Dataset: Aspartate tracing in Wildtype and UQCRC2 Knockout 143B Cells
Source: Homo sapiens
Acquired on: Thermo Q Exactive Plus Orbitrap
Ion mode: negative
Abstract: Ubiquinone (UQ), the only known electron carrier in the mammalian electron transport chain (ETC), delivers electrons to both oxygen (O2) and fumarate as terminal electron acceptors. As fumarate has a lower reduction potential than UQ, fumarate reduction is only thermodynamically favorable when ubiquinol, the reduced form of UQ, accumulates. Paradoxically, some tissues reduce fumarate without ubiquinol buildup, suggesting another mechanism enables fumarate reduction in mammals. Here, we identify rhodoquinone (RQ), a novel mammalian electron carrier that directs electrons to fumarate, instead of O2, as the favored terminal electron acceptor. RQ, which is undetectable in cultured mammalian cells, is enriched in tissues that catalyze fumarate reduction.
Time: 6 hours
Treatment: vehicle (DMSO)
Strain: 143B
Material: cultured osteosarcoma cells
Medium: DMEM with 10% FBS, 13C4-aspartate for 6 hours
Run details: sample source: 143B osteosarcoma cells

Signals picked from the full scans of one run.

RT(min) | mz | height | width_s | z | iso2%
4.74 | 218.138 | 2.6e4 | 7 | - | -
4.74 | 130.991 | 2.5e4 | 10 | - | -
4.74 | 79.956 | 2.5e4 | 12 | - | -
4.74 | 208.097 | 2.4e4 | 9 | - | -
4.74 | 105.054 | 2.4e4 | 12 | - | -
4.76 | 405.164 | 1.1e5 | 12 | 1 | -
4.76 | 99.019 | 2.8e4 | 23 | - | -
4.76 | 116.933 | 2.6e4 | 12 | - | -
4.76 | 236.096 | 2.3e4 | 36 | - | -
4.76 | 157.058 | 2.3e4 | 90 | - | -
4.78 | 144.029 | 1.3e5 | 32 | - | -
4.78 | 157.115 | 8.4e4 | 26 | - | -
4.78 | 164.065 | 5.6e4 | 10 | - | -
4.78 | 108.020 | 5.2e4 | 9 | - | -
4.78 | 125.898 | 5.1e4 | 10 | - | -
4.78 | 99.080 | 2.5e4 | 6 | - | -
4.78 | 820.570 | 2.5e4 | 6 | - | -
4.81 | 148.047 | 5.1e4 | 17 | - | -
4.81 | 72.008 | 4.6e4 | 17 | - | -
4.81 | 79.956 | 2.6e4 | 7 | - | -
4.83 | 204.063 | 7.9e4 | 19 | - | -
4.83 | 120.044 | 3.1e4 | 17 | - | -
4.83 | 198.953 | 3.0e4 | 6 | - | -
4.83 | 127.896 | 2.9e4 | 6 | - | -
4.86 | 216.087 | 1.8e5 | 23 | - | -
4.86 | 84.950 | 4.5e4 | 25 | - | -
4.86 | 93.000 | 3.4e4 | 22 | - | -
4.86 | 165.068 | 3.3e4 | 13 | - | -
4.86 | 152.070 | 3.1e4 | 16 | - | -
4.86 | 391.125 | 2.6e4 | 13 | - | -
4.86 | 385.070 | 4.8e4 | 16 | 1 | 38
4.88 | 375.159 | 1.1e5 | 20 | - | -
4.88 | 135.970 | 6.7e4 | 231 | - | -
4.88 | 238.001 | 3.5e4 | 16 | - | -
4.88 | 222.062 | 3.1e4 | 7 | - | -
4.88 | 100.932 | 2.8e4 | 13 | - | -
4.88 | 138.055 | 2.7e4 | 19 | - | -
4.88 | 150.055 | 2.5e4 | 16 | - | -
4.88 | 351.132 | 1.8e5 | 16 | 1 | -
4.88 | 353.115 | 6.8e4 | 17 | 1 | -
4.90 | 127.075 | 1.5e5 | 142 | - | -
4.90 | 120.055 | 1.5e5 | 4 | - | -
4.90 | 91.029 | 1.5e5 | 7 | - | -
4.90 | 148.050 | 1.4e5 | 4 | - | -
4.90 | 118.040 | 1.3e5 | 4 | - | -
4.90 | 121.051 | 1.3e5 | 7 | - | -
4.90 | 130.040 | 1.2e5 | 4 | - | -
4.90 | 163.061 | 1.1e5 | 6 | - | -
4.90 | 92.024 | 9.7e4 | 9 | - | -
4.90 | 107.043 | 9.1e4 | 9 | - | -
4.90 | 136.050 | 7.8e4 | 4 | - | -
4.90 | 82.040 | 7.4e4 | 7 | - | -
4.90 | 198.077 | 5.9e4 | 4 | - | -
4.90 | 124.050 | 5.5e4 | 12 | - | -
4.90 | 162.066 | 5.5e4 | 9 | - | -
4.90 | 146.071 | 5.3e4 | 6 | - | -
4.90 | 173.045 | 5.3e4 | 6 | - | -
4.90 | 164.076 | 5.0e4 | 14 | - | -
4.90 | 166.077 | 4.3e4 | 13 | - | -
4.90 | 126.091 | 4.3e4 | 26 | - | -
4.90 | 93.008 | 3.5e4 | 7 | - | -
4.90 | 164.081 | 3.4e4 | 12 | - | -
4.90 | 133.086 | 2.7e4 | 10 | - | -
4.90 | 165.077 | 2.6e4 | 7 | - | -
4.90 | 128.070 | 2.5e4 | 10 | - | -
4.91 | 369.130 | 2.3e4 | 20 | 1 | -
4.93 | 80.964 | 1.3e5 | 236 | - | -
4.93 | 82.953 | 1.2e5 | 23 | - | -
4.93 | 138.018 | 6.5e4 | 23 | - | -
4.93 | 182.053 | 5.9e4 | 20 | - | -
4.93 | 108.020 | 4.4e4 | 4 | - | -
4.95 | 146.045 | 1.8e5 | 22 | - | -
4.95 | 125.899 | 5.1e4 | 12 | - | -
4.95 | 187.107 | 4.1e4 | 43 | - | -
4.95 | 157.131 | 3.8e4 | 7 | - | -
4.95 | 127.896 | 2.5e4 | 6 | - | -
4.95 | 113.096 | 2.4e4 | 7 | - | -
4.98 | 214.070 | 5.6e4 | 235 | - | -
4.98 | 338.037 | 5.2e4 | 17 | 1 | -
4.98 | 163.039 | 4.1e4 | 19 | - | -
4.98 | 214.189 | 3.0e4 | 38 | - | -
4.98 | 157.186 | 2.4e4 | 32 | - | -
5.00 | 249.049 | 9.4e4 | 19 | 1 | -
5.00 | 144.065 | 4.6e4 | 55 | - | -
5.00 | 108.020 | 4.2e4 | 6 | - | -
5.03 | 144.073 | 3.0e4 | 30 | - | -
5.03 | 133.086 | 2.3e4 | 20 | - | -
5.03 | 198.149 | 2.3e4 | 9 | - | -
5.05 | 152.034 | 2.6e4 | 22 | - | -
5.05 | 195.102 | 2.5e4 | 9 | - | -
5.05 | 207.138 | 2.5e4 | 15 | - | -
5.07 | 157.128 | 8.2e4 | 87 | - | -
5.07 | 93.036 | 2.9e4 | 10 | - | -
5.07 | 165.091 | 2.3e4 | 16 | - | -
5.10 | 172.061 | 7.0e4 | 23 | - | -
5.10 | 343.072 | 4.9e4 | 26 | - | -
5.10 | 125.899 | 4.7e4 | 7 | - | -
5.10 | 157.112 | 3.6e4 | 25 | - | -
5.10 | 186.157 | 3.4e4 | 28 | - | -
5.10 | 150.055 | 2.8e4 | 10 | - | -
5.10 | 107.933 | 2.4e4 | 7 | - | -
5.10 | 79.956 | 2.3e4 | 12 | - | -
5.12 | 178.017 | 5.0e4 | 15 | - | -
5.12 | 156.138 | 3.9e4 | 10 | - | -
5.12 | 97.064 | 2.8e4 | 26 | - | -
5.12 | 272.018 | 2.5e4 | 26 | - | -
5.12 | 179.070 | 2.3e4 | 10 | - | -
5.15 | 288.120 | 4.6e4 | 25 | - | -
5.15 | 237.871 | 4.4e4 | 39 | - | -
5.15 | 204.912 | 2.8e4 | 6 | - | -
5.15 | 286.013 | 2.4e4 | 39 | - | -
5.17 | 168.049 | 1.3e5 | 331 | - | -
5.17 | 157.116 | 8.4e4 | 42 | - | -
5.17 | 377.142 | 8.2e4 | 55 | - | -
5.17 | 122.966 | 3.1e4 | 16 | - | -
5.17 | 157.131 | 3.0e4 | 9 | - | -
5.17 | 251.032 | 2.9e4 | 25 | - | -
5.17 | 77.968 | 2.5e4 | 13 | - | -
5.17 | 92.928 | 2.5e4 | 16 | - | -
5.17 | 317.148 | 2.3e4 | 13 | - | -
5.19 | 91.029 | 1.8e5 | 6 | - | -
5.19 | 131.034 | 1.7e5 | 6 | - | -
5.19 | 148.050 | 1.5e5 | 6 | - | -
5.19 | 105.044 | 1.4e5 | 6 | - | -
5.19 | 120.055 | 1.4e5 | 10 | - | -
5.19 | 130.040 | 1.4e5 | 10 | - | -
5.19 | 150.066 | 1.4e5 | 6 | - | -
5.19 | 92.024 | 1.3e5 | 6 | - | -
5.19 | 121.051 | 1.2e5 | 6 | - | -
5.19 | 123.055 | 1.0e5 | 10 | - | -
5.19 | 162.066 | 8.6e4 | 4 | - | -
5.19 | 81.044 | 8.4e4 | 6 | - | -
5.19 | 138.018 | 6.5e4 | 61 | - | -
5.19 | 187.061 | 4.9e4 | 12 | - | -
5.19 | 183.066 | 4.1e4 | 22 | - | -
5.19 | 99.019 | 3.6e4 | 22 | - | -
5.19 | 93.030 | 3.5e4 | 16 | - | -
5.19 | 201.076 | 3.2e4 | 51 | - | -
5.19 | 199.072 | 3.1e4 | 12 | - | -
5.19 | 94.992 | 2.7e4 | 15 | - | -
5.19 | 228.088 | 2.6e4 | 4 | - | -
5.19 | 112.998 | 2.5e4 | 7 | - | -
5.19 | 197.081 | 2.5e4 | 10 | - | -
5.22 | 127.014 | 4.0e4 | 136 | - | -
5.22 | 129.037 | 2.9e4 | 32 | - | -
5.22 | 153.055 | 2.7e4 | 6 | - | -
5.22 | 312.011 | 3.0e4 | 23 | - | -
5.24 | 163.075 | 2.8e4 | 16 | - | -
5.24 | 102.063 | 2.4e4 | 17 | - | -
5.24 | 201.149 | 2.3e4 | 6 | - | -
5.27 | 156.110 | 3.3e4 | 15 | - | -
5.27 | 215.092 | 3.1e4 | 16 | - | -
5.27 | 152.070 | 3.1e4 | 32 | - | -
5.27 | 242.872 | 2.9e4 | 40 | - | -
5.27 | 179.070 | 2.5e4 | 7 | - | -
5.27 | 140.034 | 2.5e4 | 9 | - | -
5.29 | 222.043 | 6.0e4 | 16 | - | -
5.29 | 79.956 | 2.8e4 | 16 | - | -
5.29 | 208.013 | 2.7e4 | 7 | - | -
5.29 | 128.070 | 2.4e4 | 9 | - | -
5.29 | 188.100 | 2.3e4 | 9 | - | -
5.32 | 130.093 | 1.6e5 | 7 | - | -
5.32 | 199.037 | 5.4e4 | 15 | - | -
5.32 | 125.899 | 5.1e4 | 7 | - | -
5.32 | 91.039 | 5.0e4 | 28 | - | -
5.32 | 234.872 | 4.7e4 | 38 | - | -
5.32 | 108.020 | 3.3e4 | 7 | - | -
5.32 | 119.034 | 3.0e4 | 25 | - | -
5.32 | 143.914 | 3.0e4 | 35 | - | -
5.32 | 159.029 | 2.9e4 | 26 | - | -
5.32 | 167.053 | 2.9e4 | 38 | - | -
5.32 | 127.896 | 2.9e4 | 10 | - | -
5.34 | 201.087 | 4.2e4 | 16 | - | -
5.34 | 144.073 | 3.1e4 | 9 | - | -
5.34 | 310.129 | 3.1e4 | 42 | - | -
5.34 | 111.080 | 2.7e4 | 32 | - | -
5.34 | 115.002 | 2.5e4 | 7 | - | -
5.34 | 105.054 | 2.4e4 | 7 | - | -
5.34 | 215.164 | 2.4e4 | 10 | - | -
5.34 | 180.991 | 2.3e4 | 7 | - | -
5.36 | 206.046 | 1.1e5 | 51 | - | -
5.36 | 130.081 | 6.2e4 | 9 | - | -
5.36 | 149.060 | 4.2e4 | 49 | - | -
5.36 | 342.178 | 3.2e4 | 18 | - | -
5.36 | 284.167 | 3.0e4 | 19 | - | -
5.36 | 99.080 | 2.9e4 | 30 | - | -
5.36 | 198.953 | 2.6e4 | 28 | - | -
5.36 | 153.054 | 2.6e4 | 7 | - | -
5.36 | 154.094 | 2.4e4 | 15 | - | -
5.36 | 528.189 | 2.3e4 | 26 | 1 | 62
5.39 | 90.008 | 1.8e5 | 38 | - | -
5.39 | 116.034 | 6.9e4 | 26 | - | -
5.39 | 131.083 | 6.7e4 | 12 | - | -
5.39 | 188.077 | 6.5e4 | 30 | - | -
5.39 | 258.109 | 4.1e4 | 11 | - | -
5.39 | 246.057 | 2.5e4 | 29 | - | -
5.41 | 238.127 | 8.2e4 | 29 | - | -
5.41 | 170.078 | 4.0e4 | 14 | - | -
5.41 | 319.131 | 3.2e4 | 17 | 1 | -
5.41 | 322.174 | 2.7e4 | 20 | - | -
